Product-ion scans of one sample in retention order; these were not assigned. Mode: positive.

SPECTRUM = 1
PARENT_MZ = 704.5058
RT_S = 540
m/z	int
184.0717	999
185.0739	46
185.1944	37
351.0651	74
365.1322	33
367.0603	35
369.0775	68
425.1416	37
687.4774	125
688.4800	63
701.4716	45
702.4826	31
END

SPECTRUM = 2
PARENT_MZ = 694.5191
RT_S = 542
m/z	int
115.0748	158
117.0907	586
133.0831	85
137.1046	120
157.1206	287
175.1316	741
184.0723	329
185.0751	97
186.1197	127
204.1526	127
213.1536	105
215.1561	156
233.1729	999
244.1630	75
251.1868	104
273.1856	87
291.2170	406
309.2309	90
309.2767	159
349.2516	168
367.2655	126
389.2446	119
425.3072	113
447.2896	153
465.3376	111
505.3366	111
506.3290	83
523.3768	114
563.3736	113
619.3989	104
679.4540	166
686.0106	78
691.3958	87
691.4449	120
692.5234	152
694.5220	169
END

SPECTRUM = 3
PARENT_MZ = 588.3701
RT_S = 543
m/z	int
165.0170	74
190.9967	218
209.0073	490
210.0105	54
227.0172	44
237.0022	999
238.0052	123
239.0069	40
255.0122	641
256.0165	104
311.0752	111
END

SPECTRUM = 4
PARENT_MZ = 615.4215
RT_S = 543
m/z	int
87.0503	45
95.0663	44
123.0412	41
123.1138	41
137.1332	44
139.0784	40
142.9431	43
161.1167	48
167.0328	77
170.1132	39
173.0804	42
183.0951	65
222.8772	37
239.0124	73
267.0044	63
273.0305	41
275.0889	60
279.0201	47
299.0229	43
307.1526	44
309.2769	61
317.1811	89
323.1551	49
337.1043	172
353.1488	36
417.2498	42
427.3533	37
460.2789	60
493.2299	41
581.8712	40
599.4268	146
600.4244	45
613.3591	64
613.4219	685
613.5998	39
615.4202	999
END

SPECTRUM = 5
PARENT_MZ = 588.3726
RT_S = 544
m/z	int
165.0168	117
190.9965	238
209.0074	599
210.0117	52
227.0179	32
237.0017	999
238.0065	121
255.0133	618
256.0160	69
311.0734	68
END

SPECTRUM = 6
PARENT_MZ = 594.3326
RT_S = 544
m/z	int
89.0586	45
113.0580	164
113.0975	71
114.1044	44
139.1221	51
141.0899	45
157.0981	44
157.1251	111
169.1231	50
197.0784	51
199.1315	85
201.1599	74
209.0039	57
239.1460	78
297.2747	82
319.2219	62
363.2937	50
391.2099	203
395.3623	70
407.1335	59
419.2062	49
420.2047	46
425.1410	124
425.2198	87
437.2134	53
463.1930	231
481.2041	165
537.2657	995
538.2676	261
538.3313	46
539.2610	78
591.3146	51
591.4009	52
592.3351	58
592.3807	60
594.3330	999
END

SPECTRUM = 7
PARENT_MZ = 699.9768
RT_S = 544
m/z	int
117.0908	748
157.1020	122
175.1303	241
184.0723	883
186.1229	387
215.1451	320
233.1747	392
244.1655	266
273.1879	136
291.2141	190
331.2039	127
337.2727	265
349.0525	197
351.0684	231
367.0651	165
369.0806	401
371.2368	133
389.2489	409
423.1298	302
425.1425	273
447.2898	264
479.1862	144
481.2062	177
503.3193	182
505.3342	280
506.3434	126
553.2634	131
563.3868	266
609.3246	129
611.3399	116
621.4168	190
687.4828	336
696.9891	153
697.4961	212
698.0063	123
699.9747	999
END

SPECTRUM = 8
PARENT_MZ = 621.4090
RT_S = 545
m/z	int
143.1056	58
145.0910	72
181.1190	52
197.0393	47
221.0087	99
239.0115	107
241.0282	126
249.0980	55
257.0272	56
268.0915	65
269.2034	58
279.0576	82
285.0268	75
291.1773	47
295.0815	47
295.2227	50
305.2247	50
313.2349	112
323.0862	54
323.1497	111
324.1570	131
337.1091	466
338.1037	55
357.2632	212
358.2669	63
393.1959	79
419.2372	49
437.2234	81
493.2275	48
546.3669	52
549.2595	52
567.2775	113
568.2709	55
591.3572	51
619.4138	97
621.4065	999
END

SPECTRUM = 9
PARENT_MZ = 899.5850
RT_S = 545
m/z	int
109.1030	55
151.1115	76
161.0965	49
175.0947	119
177.1105	52
179.1373	64
197.1113	47
227.1306	79
233.1516	72
271.1640	53
281.1639	53
284.2753	50
309.2821	60
315.2256	50
327.2680	60
340.1372	50
367.1729	48
383.2412	56
416.2414	49
459.3466	47
500.3720	53
551.3148	51
553.4419	57
554.4188	47
555.3423	78
556.3422	53
593.3084	57
600.3719	55
879.6269	73
896.4653	55
896.6657	77
896.7433	62
897.4812	57
897.5689	56
897.6565	100
899.5898	999
END

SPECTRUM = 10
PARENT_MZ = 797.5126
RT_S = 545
m/z	int
119.0826	38
133.0853	84
136.0896	39
162.1035	38
183.2178	55
184.0736	139
191.0718	64
233.1554	40
279.1228	61
315.2971	38
324.2516	44
337.1002	60
342.1585	38
357.2611	70
367.1133	76
367.1776	72
368.2935	36
401.2866	68
418.3146	43
421.3509	67
437.2831	36
445.3213	49
445.3897	38
465.3816	53
481.3561	49
483.3829	95
484.3824	56
493.3195	39
713.3669	37
716.4422	37
776.5239	48
777.5208	57
794.4922	46
795.4478	138
795.5413	50
797.5166	999
END

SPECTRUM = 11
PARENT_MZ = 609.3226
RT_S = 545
m/z	int
109.0997	84
121.0985	112
149.0673	75
159.1115	75
183.1728	70
195.1222	72
199.0060	74
199.0994	72
209.0720	77
213.1618	70
262.9976	99
263.9968	72
287.2417	77
309.1343	88
309.2786	474
310.2887	96
311.2775	72
325.1948	101
327.2243	343
328.2309	160
329.2511	83
355.1348	76
357.2740	126
395.3611	148
405.1920	139
407.2030	123
441.1557	70
479.2533	189
480.2716	102
497.1971	322
507.2528	83
553.2582	633
554.2573	174
555.2672	75
607.4288	103
609.3242	999
END

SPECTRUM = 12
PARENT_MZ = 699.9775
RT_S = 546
m/z	int
117.0898	290
157.1191	188
163.0742	128
175.1302	476
184.0713	791
186.1210	229
215.1494	186
233.1691	220
244.1643	131
291.2194	127
323.0739	94
331.2066	209
349.0546	172
351.0657	170
367.0665	322
368.0657	116
369.0823	240
389.2477	307
397.1393	93
401.2220	92
423.1267	165
425.1471	232
447.2907	390
479.1819	154
481.1980	160
505.3337	262
555.2827	101
561.3551	105
563.3741	201
564.3709	89
609.3123	97
611.3398	121
621.4172	134
679.4642	149
687.4821	286
699.9744	999
END

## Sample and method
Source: Homo sapiens
MS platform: maXis
Study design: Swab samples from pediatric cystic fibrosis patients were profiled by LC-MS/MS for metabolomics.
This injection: method: maXis LC-MS/MS; clinical group: pediatric cystic fibrosis
Study: Pediatric CF samples
Tags: Cystic fibrosis, pediatric
